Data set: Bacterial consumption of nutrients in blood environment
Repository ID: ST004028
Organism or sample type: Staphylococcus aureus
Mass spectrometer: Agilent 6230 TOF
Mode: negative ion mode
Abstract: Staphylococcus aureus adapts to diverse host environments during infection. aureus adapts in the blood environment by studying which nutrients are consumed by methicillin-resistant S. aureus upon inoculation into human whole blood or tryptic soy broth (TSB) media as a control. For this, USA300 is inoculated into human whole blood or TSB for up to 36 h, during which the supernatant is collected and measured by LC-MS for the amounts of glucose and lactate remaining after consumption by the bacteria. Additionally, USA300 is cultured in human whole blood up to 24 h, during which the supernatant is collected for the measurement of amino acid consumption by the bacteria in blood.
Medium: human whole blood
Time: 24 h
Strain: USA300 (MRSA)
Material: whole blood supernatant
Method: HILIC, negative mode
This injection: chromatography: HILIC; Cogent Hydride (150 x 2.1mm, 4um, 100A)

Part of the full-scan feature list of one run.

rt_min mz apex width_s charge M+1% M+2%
11.02 347.096 1.8e5 26 1 18 -
11.08 342.164 7.9e5 11 1 17 2
11.08 264.147 8.3e4 10 1 17 34
11.10 274.176 2.2e5 11 1 15 2
11.10 291.166 7.3e4 11 1 17 -
11.25 216.933 5.0e4 90 1 11 -
11.27 218.940 3.6e4 19 - - -
11.30 718.303 1.1e5 7 1 33 42
11.30 728.332 4.3e4 7 1 33 -
11.38 154.061 1.2e5 7 - - -
11.38 222.048 7.2e4 7 - - -
11.38 290.036 5.2e4 7 1 15 -
11.40 330.077 7.3e4 17 - - -
11.48 126.986 7.7e4 130 - - -
11.53 180.972 6.4e5 86 - - -
11.55 218.946 3.5e4 9 - - -
11.57 102.956 7.5e4 76 - - -
11.57 216.934 4.5e4 21 1 11 -
11.57 136.986 3.6e4 69 - - -
11.63 316.946 4.4e4 49 1 14 9
11.65 119.035 4.3e5 65 1 8 -
11.65 98.971 6.9e4 154 1 8 -
11.67 144.976 2.3e5 147 - - -
11.67 281.072 2.2e5 6 1 10 -
11.67 254.960 1.5e5 15 1 13 19
11.67 204.966 8.1e4 10 - - -
11.67 272.951 8.0e4 8 1 13 36
11.67 186.972 7.2e4 26 1 13 18
11.67 213.084 6.6e4 7 1 12 -
11.67 230.074 4.8e4 7 1 10 -
11.67 215.020 4.8e4 57 1 21 -
11.68 248.960 9.0e5 40 1 6 1
11.68 202.968 5.9e4 24 - - -
11.70 233.028 6.5e5 33 1 11 -
11.70 140.985 1.4e5 53 1 9 -
11.70 212.964 1.2e5 26 - - -
11.70 270.955 9.3e4 11 - - -
11.72 142.981 3.4e5 90 - - -
11.73 342.163 1.3e5 7 1 19 -
11.73 208.972 6.7e4 13 - - -
11.75 210.968 4.0e5 11 1 8 -
11.75 129.975 1.7e5 50 - - -
11.75 134.865 5.8e4 34 - - -
11.75 132.867 5.5e4 24 - - -
11.77 61.989 4.8e5 41 - - -
11.77 197.962 3.6e5 24 1 3 1
11.77 146.967 9.6e4 38 - - -
11.77 132.952 3.6e4 14 - - -
11.78 158.979 1.4e5 19 - - -
11.80 170.943 7.3e4 37 - - -
11.80 170.868 6.2e4 17 1 9 60
11.80 162.838 5.3e4 19 - - -
11.83 160.841 5.6e4 19 - - -
11.92 372.900 4.0e4 71 - - -
12.10 982.989 1.2e5 50 1 22 -
12.12 168.835 3.0e5 21 - - -
12.12 180.861 2.1e5 20 1 8 71
12.12 178.863 1.8e5 20 - - -
12.12 174.827 1.6e5 22 - - -
12.12 136.870 8.3e4 21 1 9 69
12.12 134.872 7.6e4 22 - - -
12.12 184.856 5.3e4 19 - - -
12.13 170.832 4.4e5 24 1 5 83
12.13 176.826 4.5e4 19 - - -
12.28 304.913 1.1e5 65 1 10 -
12.28 288.935 6.3e4 67 - - -
12.33 434.871 4.0e4 48 - - -
12.42 232.950 5.4e4 54 1 10 -
12.55 174.955 3.7e5 72 - - -
12.55 178.973 4.1e4 33 - - -
12.57 206.967 5.7e4 36 1 6 -
12.67 282.936 6.0e4 69 - - -
12.68 154.973 3.0e5 36 - - -
12.68 230.955 2.0e5 41 1 10 -
12.68 152.977 5.8e4 36 1 9 -
12.72 240.955 4.1e4 34 - - -
12.73 214.960 2.0e5 31 1 9 12
12.73 188.960 8.2e4 31 - - -
12.73 266.939 6.5e4 62 1 14 -
12.73 256.947 5.2e4 49 - - -
12.77 238.943 3.9e4 37 1 14 -
12.78 264.942 1.6e5 27 1 14 -
12.78 290.941 5.4e4 35 - - -
12.80 280.937 7.0e4 37 1 15 -
12.83 160.841 4.2e4 19 - - -
12.92 162.838 3.6e4 19 - - -
12.93 274.947 4.8e4 37 - - -
12.98 222.951 4.5e4 35 - - -
13.00 298.935 5.1e4 46 - - -
13.08 155.007 5.7e4 179 - - -
14.10 192.938 4.4e4 74 - - -
14.48 192.942 5.0e4 19 - - -
14.85 192.942 4.3e4 5 - - -
15.13 182.030 3.6e4 159 - - -
16.00 96.961 1.4e5 293 - - -
16.95 208.958 1.9e5 17 - - -
17.98 210.959 1.1e5 37 - - -
